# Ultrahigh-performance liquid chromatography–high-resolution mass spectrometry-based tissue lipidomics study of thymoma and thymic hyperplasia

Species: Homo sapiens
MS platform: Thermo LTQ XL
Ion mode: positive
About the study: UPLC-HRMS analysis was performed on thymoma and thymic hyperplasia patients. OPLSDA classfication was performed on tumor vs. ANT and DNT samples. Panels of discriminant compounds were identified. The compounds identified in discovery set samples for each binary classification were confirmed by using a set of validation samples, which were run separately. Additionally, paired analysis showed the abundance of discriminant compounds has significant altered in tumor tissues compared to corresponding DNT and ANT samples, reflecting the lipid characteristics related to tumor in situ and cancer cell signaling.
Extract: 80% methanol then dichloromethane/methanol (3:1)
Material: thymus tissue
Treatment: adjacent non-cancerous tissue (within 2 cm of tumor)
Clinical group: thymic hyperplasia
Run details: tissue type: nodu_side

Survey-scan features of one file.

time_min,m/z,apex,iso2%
13.46,158.081,1.4e3,-
13.48,432.414,2.5e3,-
13.48,174.055,2.0e3,-
13.48,357.320,1.6e3,-
13.50,212.149,4.1e3,-
13.50,196.154,2.6e3,-
13.50,145.108,1.7e3,-
13.52,235.181,2.0e3,-
13.52,128.107,1.6e3,-
13.54,142.086,1.6e3,-
13.54,230.124,1.5e3,-
13.56,227.165,5.4e3,-
13.56,172.153,4.8e3,-
13.56,684.203,1.6e3,-
13.57,444.423,1.8e3,-
13.57,137.107,1.6e3,-
13.57,239.147,1.6e3,-
13.57,504.381,1.4e3,-
13.59,198.216,7.5e3,-
13.59,384.401,1.9e3,-
13.59,225.197,1.8e3,-
13.59,156.138,1.8e3,-
13.59,136.062,1.6e3,-
13.61,860.899,2.4e3,-
13.61,429.363,2.2e3,-
13.61,472.446,1.8e3,-
13.61,114.055,1.7e3,-
13.61,315.467,1.4e3,-
13.63,198.124,2.3e3,-
13.63,370.295,1.7e3,-
13.65,831.217,1.7e3,-
13.66,144.081,2.4e3,-
13.66,328.285,1.9e3,-
13.66,127.086,1.9e3,-
13.66,188.128,1.6e3,-
13.68,259.966,4.5e3,-
13.68,845.890,2.1e3,-
13.68,319.304,1.9e3,-
13.68,890.587,1.6e3,-
13.68,172.097,1.6e3,-
13.70,333.335,3.9e3,-
13.70,966.110,2.4e3,-
13.70,429.448,2.3e3,-
13.70,388.253,2.1e3,-
13.70,171.069,1.9e3,-
13.70,318.944,1.7e3,-
13.70,197.129,1.4e3,-
13.72,191.023,1.9e3,-
13.72,339.329,1.7e3,-
13.72,197.027,1.5e3,-
13.74,570.420,2.2e3,-
13.74,110.008,2.1e3,-
13.74,284.207,1.8e3,-
13.74,241.530,1.7e3,-
13.74,132.065,1.6e3,-
13.74,144.982,1.4e3,-
13.75,200.076,3.6e3,-
13.75,385.361,2.5e3,-
13.75,431.419,2.3e3,-
13.75,467.301,1.6e3,-
13.75,224.956,1.6e3,-
13.77,429.366,3.1e3,-
13.77,461.272,2.5e3,-
13.77,384.399,2.3e3,-
13.77,174.113,1.9e3,-
13.77,137.071,1.7e3,-
13.77,429.239,1.6e3,-
13.77,198.297,1.5e3,-
13.79,846.222,1.9e3,-
13.81,179.064,1.8e3,-
13.81,487.039,1.6e3,-
13.83,298.347,2.2e3,-
13.83,326.379,2.0e3,-
13.83,270.316,1.6e3,-
13.83,105.042,1.6e3,-
13.83,258.040,1.5e3,-
13.83,112.050,1.4e3,-
13.84,386.360,2.3e3,-
13.84,384.299,2.0e3,-
13.84,198.135,1.6e3,-
13.84,282.222,1.6e3,-
13.86,338.324,4.2e3,-
13.86,344.228,3.0e3,-
13.86,526.394,2.6e3,-
13.86,424.301,1.9e3,-
13.86,906.946,1.6e3,-
13.86,258.170,1.6e3,-
13.86,310.311,1.6e3,-
13.86,596.596,1.5e3,-
13.88,453.387,3.0e3,-
13.88,352.321,2.6e3,-
13.88,384.385,2.4e3,-
13.88,698.255,2.0e3,-
13.88,240.181,1.8e3,-
13.88,334.909,1.7e3,-
13.88,159.113,1.7e3,-
13.88,144.065,1.6e3,-
13.88,142.050,1.6e3,-
13.88,660.639,1.5e3,-
13.90,200.079,5.4e3,-
